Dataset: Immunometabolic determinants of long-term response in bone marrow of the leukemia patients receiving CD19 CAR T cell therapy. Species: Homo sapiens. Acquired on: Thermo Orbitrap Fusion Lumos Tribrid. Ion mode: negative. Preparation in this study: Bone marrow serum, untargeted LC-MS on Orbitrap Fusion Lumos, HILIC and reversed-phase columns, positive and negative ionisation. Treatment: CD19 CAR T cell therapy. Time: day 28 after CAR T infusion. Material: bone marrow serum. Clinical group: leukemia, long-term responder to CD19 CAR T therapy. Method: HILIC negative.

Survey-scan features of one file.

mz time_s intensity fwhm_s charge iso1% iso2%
341.1920 561 1.5e5 4 - - -
369.1981 561 1.5e5 4 - - -
227.0706 561 1.1e5 4 - - -
337.5293 561 1.0e5 3 - - -
332.1101 561 8.6e4 3 - - -
202.1197 561 6.9e4 4 - - -
327.1764 561 3.0e5 4 1 9 -
299.1701 561 2.4e5 4 1 13 -
275.0142 561 1.8e5 4 - - -
273.0139 561 7.0e4 5 - - -
213.0856 562 8.3e5 5 1 7 -
305.0478 562 4.3e5 4 1 9 11
285.1544 562 3.1e5 4 1 10 -
89.0262 562 2.3e5 14 - - -
365.0415 562 1.5e5 2 - - -
261.0729 562 1.5e5 3 - - -
293.0634 562 1.4e5 5 - - -
318.0944 562 1.4e5 3 - - -
251.0414 562 1.3e5 4 1 16 -
166.9837 562 1.3e5 22 - - -
243.0622 562 1.0e5 3 - - -
200.9451 562 7.3e4 6 - - -
367.1577 562 7.0e4 4 - - -
302.1471 562 1.1e6 3 1 10 -
96.9696 562 6.3e5 28 - - -
324.1291 562 3.3e5 3 - - -
255.1075 562 2.5e5 6 1 10 -
196.9943 562 1.4e5 5 - - -
295.0888 562 8.6e4 5 - - -
289.0718 562 8.2e4 5 - - -
172.9579 563 7.4e5 5 - - -
155.0462 563 8.0e4 21 - - -
173.9575 563 7.1e4 5 - - -
274.1408 563 7.4e5 2 1 11 -
232.9247 563 2.7e5 4 - - -
296.1228 563 2.6e5 2 - - -
154.9474 563 1.9e5 5 - - -
353.0597 563 1.7e5 3 - - -
96.9762 563 1.5e5 23 - - -
208.9346 563 1.3e5 5 - - -
247.0572 563 9.6e4 3 - - -
229.0466 563 8.0e4 3 - - -
282.1072 564 1.9e5 3 - - -
260.1251 564 4.6e5 3 1 11 -
400.0233 564 8.3e4 4 - - -
318.0201 565 8.1e5 3 1 8 9
175.0183 565 2.6e5 3 - - -
151.9845 565 2.1e5 3 - - -
358.9657 565 1.5e5 4 - - -
273.1569 565 1.1e5 4 - - -
336.9847 565 1.1e5 7 - - -
177.0340 565 8.6e4 4 - - -
86.0247 565 7.4e4 5 - - -
120.0124 566 1.1e6 4 1 3 4
501.0228 566 3.0e5 3 1 18 15
523.0048 566 2.4e5 4 1 17 17
74.0069 566 1.9e5 4 - - -
161.0932 566 1.1e5 5 - - -
276.9724 566 9.4e4 5 - - -
173.9664 566 7.1e4 5 - - -
358.9758 567 1.9e5 7 - - -
544.9869 567 1.2e5 4 1 17 25
343.0017 568 3.8e5 9 - - -
90.0277 568 2.6e5 77 - - -
380.9577 568 1.8e5 10 - - -
390.0414 569 3.6e5 3 1 14 10
412.0235 570 1.5e5 3 - - -
119.0170 571 1.9e5 37 - - -
425.0810 571 1.7e5 3 - - -
141.0218 571 8.8e4 47 - - -
337.1085 571 1.2e5 3 2 41 -
208.9346 572 2.1e5 12 - - -
172.9579 573 8.6e5 14 - - -
78.9590 573 3.2e5 20 - - -
307.1513 573 9.2e4 5 - - -
173.9575 573 8.8e4 14 1 16 -
154.9474 575 2.1e5 14 - - -
232.9247 576 3.6e5 12 - - -
174.9541 576 1.0e5 15 - - -
194.9887 576 1.0e5 20 - - -
292.8916 576 7.6e4 11 - - -
341.9661 576 7.3e4 18 - - -
323.1462 577 1.8e5 3 1 15 -
178.9727 577 1.7e5 18 - - -
210.9314 577 1.0e5 12 - - -
299.0299 577 7.8e4 15 - - -
223.0200 577 1.2e5 19 - - -
231.9786 578 2.3e5 47 - - -
237.8712 578 8.5e4 40 - - -
234.9758 579 4.4e5 152 - - -
299.0062 579 1.0e5 17 - - -
254.9608 579 9.5e4 17 - - -
238.8701 579 9.2e4 44 - - -
282.9577 579 7.4e4 16 - - -
485.1994 583 1.2e5 3 1 18 -
113.0213 583 8.8e4 7 - - -
132.9963 583 7.6e4 11 - - -
234.8722 587 7.7e4 41 - - -
240.8708 587 1.3e5 47 - - -
303.0225 588 4.7e5 12 1 30 -
485.0495 588 2.2e5 6 1 47 50
187.0100 588 1.1e5 12 - - -
320.9719 588 7.7e4 13 - - -
231.0362 588 7.6e4 14 - - -
445.0345 588 7.5e4 9 - - -
254.9975 588 7.4e4 11 - - -
124.1219 588 8.8e5 307 - - -
119.0350 588 2.7e5 51 - - -
318.9830 588 1.9e5 8 1 34 21
460.9950 588 1.3e5 6 - - -
336.9938 588 1.1e5 6 1 32 38
397.0093 588 7.9e4 6 - - -
329.0218 588 7.9e4 6 - - -
461.9961 588 7.2e4 6 - - -
236.9924 589 8.5e5 13 1 16 17
261.0287 589 7.0e4 9 - - -
283.0286 589 8.7e5 17 - - -
73.0295 589 6.4e5 21 - - -
254.9486 589 1.8e5 17 - - -
305.0220 589 1.3e5 29 - - -
425.0408 589 1.3e5 9 - - -
285.0262 589 1.1e5 15 - - -
159.0150 589 1.1e5 10 - - -
400.9861 589 8.7e4 12 1 44 23
462.9926 589 7.3e4 6 1 41 -
121.0295 590 2.5e5 163 - - -
184.0103 591 1.2e5 12 1 18 18
201.9576 591 9.7e4 13 - - -
284.0304 591 1.6e5 16 1 10 -
238.9814 591 8.9e4 18 - - -
178.9602 591 7.0e4 18 - - -
359.0150 592 2.0e5 18 - - -
374.9875 592 1.7e5 15 1 27 44
410.9544 592 1.4e5 19 - - -
350.9329 598 1.3e5 19 1 24 -
73.0297 598 6.3e5 2 - - -
115.0400 598 1.8e5 167 1 8 -
365.0319 598 1.4e5 20 1 22 -
260.9632 598 1.0e5 21 - - -
432.9361 598 6.8e4 17 - - -
236.9713 603 1.7e5 149 - - -
268.9421 608 4.5e5 58 - - -
314.9787 608 1.7e5 120 - - -
191.0198 609 4.2e5 213 - - -
195.0448 610 7.5e5 61 - - -
178.9727 610 7.6e4 60 - - -
210.9100 612 8.2e4 49 - - -
215.9600 613 1.1e5 68 - - -
73.0296 613 5.9e5 3 - - -
230.9802 614 1.7e5 117 - - -
208.9210 615 1.1e5 55 - - -
73.0297 621 5.4e5 2 - - -
121.0295 627 2.4e5 24 - - -
124.0404 630 1.2e5 124 - - -
78.9590 630 1.3e5 154 - - -
89.0268 632 1.7e5 12 - - -
129.0557 634 2.2e5 23 - - -
115.0400 634 1.8e5 24 - - -
101.0244 637 2.3e5 24 - - -
73.0294 641 6.5e5 5 - - -
129.0557 642 2.2e5 6 - - -
87.0087 642 1.8e5 23 - - -
96.9696 643 2.2e5 4 - - -
119.0349 643 2.0e5 5 - - -
73.0296 643 5.9e5 4 - - -
121.0295 644 2.3e5 4 - - -
96.9696 647 2.1e5 131 - - -
240.9696 648 1.6e5 68 - - -
242.9664 648 8.8e4 69 - - -
121.0295 653 2.5e5 21 - - -
119.0349 653 2.2e5 52 - - -
247.0136 655 7.8e4 84 - - -
217.0088 657 9.5e4 51 - - -
219.0073 659 7.4e4 53 - - -
217.0125 659 9.5e4 55 - - -
101.0244 660 2.4e5 24 - - -
129.0557 660 2.3e5 18 - - -
174.9925 661 1.0e5 67 - - -
390.9648 661 2.1e5 64 - - -
456.9958 662 1.4e5 44 1 16 -
374.9924 663 5.1e5 43 - - -
115.0400 663 1.9e5 25 - - -
299.0062 665 6.1e5 77 - - -
220.9959 667 1.4e5 56 - - -
202.9874 667 6.8e4 62 - - -
192.9586 667 1.1e5 77 - - -
87.0087 669 1.7e5 9 - - -
381.0093 671 2.1e5 88 1 12 -
122.0247 676 8.8e4 210 - - -
121.0295 689 2.7e5 33 - - -
101.0244 690 2.5e5 32 - - -
184.8865 698 8.1e4 71 - - -
87.0087 699 1.9e5 31 - - -
103.0400 699 2.9e5 167 - - -
124.0404 699 1.3e5 103 1 9 -
208.9308 699 1.1e5 118 - - -
151.0708 699 9.3e4 408 - - -
129.0557 700 2.4e5 38 - - -
119.0349 700 2.1e5 4 - - -
115.0400 700 2.1e5 39 - - -
